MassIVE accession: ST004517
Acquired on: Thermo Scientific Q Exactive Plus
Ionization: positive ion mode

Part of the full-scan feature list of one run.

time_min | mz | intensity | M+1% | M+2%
0.69 | 117.576 | 2.9e6 | - | -
0.69 | 258.145 | 2.6e6 | - | -
0.69 | 244.129 | 1.6e6 | - | -
0.69 | 235.165 | 1.3e6 | - | -
0.69 | 153.094 | 1.2e6 | - | -
0.69 | 131.081 | 1.1e6 | - | -
0.69 | 181.605 | 9.5e5 | - | -
0.69 | 190.979 | 9.2e5 | - | -
0.69 | 166.600 | 8.1e5 | - | -
0.70 | 138.581 | 3.6e6 | - | -
0.70 | 262.140 | 3.5e6 | - | -
0.70 | 232.140 | 3.4e6 | - | -
0.70 | 309.165 | 3.4e6 | - | -
0.70 | 243.109 | 3.0e6 | - | -
0.70 | 248.160 | 2.8e6 | - | -
0.70 | 146.165 | 2.5e6 | - | -
0.70 | 163.108 | 2.0e6 | - | -
0.70 | 182.097 | 1.8e6 | - | -
0.70 | 115.578 | 1.8e6 | - | -
0.70 | 124.584 | 1.6e6 | - | -
0.70 | 284.135 | 1.4e6 | - | -
0.70 | 108.571 | 1.2e6 | - | -
0.70 | 148.110 | 1.2e6 | - | -
0.70 | 167.092 | 1.2e6 | - | -
0.70 | 99.512 | 1.2e6 | - | -
0.70 | 101.563 | 1.1e6 | - | -
0.70 | 161.128 | 1.1e6 | - | -
0.70 | 131.573 | 1.0e6 | - | -
0.70 | 160.084 | 8.9e5 | - | -
0.70 | 114.060 | 8.8e5 | - | -
0.70 | 195.603 | 8.1e5 | - | -
0.70 | 202.118 | 7.9e5 | - | -
0.70 | 174.100 | 7.3e5 | - | -
0.70 | 188.595 | 6.5e5 | - | -
0.70 | 145.097 | 6.4e5 | - | -
0.70 | 173.092 | 6.3e5 | - | -
0.70 | 333.177 | 6.2e5 | - | -
0.71 | 215.088 | 3.5e6 | - | -
0.71 | 227.115 | 3.2e6 | 9 | -
0.71 | 115.086 | 2.1e6 | - | -
0.71 | 257.124 | 1.4e6 | - | -
0.71 | 116.574 | 1.2e6 | - | -
0.71 | 285.119 | 9.7e5 | - | -
0.71 | 271.104 | 7.9e5 | - | -
0.71 | 279.154 | 7.5e5 | - | -
0.71 | 157.074 | 6.4e5 | - | -
0.72 | 211.142 | 2.7e6 | - | -
0.72 | 180.894 | 2.2e6 | - | -
0.72 | 185.069 | 1.3e6 | - | -
0.72 | 155.079 | 1.1e6 | - | -
0.73 | 200.041 | 4.2e6 | - | -
0.73 | 216.015 | 3.5e6 | - | -
0.73 | 343.025 | 2.0e6 | - | -
0.73 | 194.033 | 1.7e6 | - | -
0.73 | 197.101 | 1.1e6 | - | -
0.73 | 223.025 | 1.0e6 | - | -
0.73 | 326.132 | 7.9e5 | - | -
0.73 | 295.103 | 7.7e5 | - | -
0.73 | 235.057 | 6.6e5 | - | -
0.75 | 84.911 | 4.4e6 | - | -
0.75 | 86.909 | 1.6e6 | - | -
0.75 | 213.075 | 9.0e5 | - | -
0.76 | 142.948 | 4.1e6 | - | -
0.76 | 123.594 | 2.7e6 | - | -
0.76 | 163.071 | 2.4e6 | - | -
0.76 | 106.086 | 2.4e6 | - | -
0.76 | 174.896 | 2.0e6 | - | -
0.76 | 122.586 | 2.0e6 | - | -
0.76 | 193.082 | 1.7e6 | - | -
0.76 | 144.618 | 1.6e6 | - | -
0.76 | 103.087 | 1.5e6 | - | -
0.76 | 99.584 | 1.5e6 | - | -
0.76 | 220.093 | 1.1e6 | - | -
0.77 | 185.032 | 4.5e6 | - | -
0.77 | 163.978 | 4.5e6 | - | -
0.77 | 88.039 | 4.4e6 | - | -
0.77 | 167.074 | 2.9e6 | - | -
0.77 | 184.073 | 2.7e6 | - | -
0.77 | 116.034 | 2.7e6 | - | -
0.77 | 133.061 | 2.5e6 | - | -
0.77 | 132.113 | 2.3e6 | - | -
0.77 | 221.077 | 1.7e6 | - | -
0.77 | 209.139 | 1.6e6 | - | -
0.77 | 273.119 | 1.5e6 | - | -
0.77 | 143.574 | 1.3e6 | - | -
0.78 | 234.108 | 4.5e6 | - | -
0.78 | 86.060 | 4.2e6 | - | -
0.78 | 279.047 | 4.2e6 | - | -
0.78 | 275.135 | 3.8e6 | - | -
0.78 | 191.066 | 3.7e6 | - | -
0.78 | 87.044 | 3.4e6 | - | -
0.78 | 115.087 | 3.2e6 | - | -
0.78 | 293.084 | 2.5e6 | - | -
0.78 | 225.123 | 2.5e6 | - | -
0.78 | 319.161 | 2.4e6 | - | -
0.78 | 199.069 | 2.4e6 | - | -
0.78 | 258.109 | 2.3e6 | - | -
0.78 | 177.100 | 1.7e6 | - | -
0.78 | 248.088 | 1.7e6 | - | -
0.78 | 256.069 | 1.6e6 | - | -
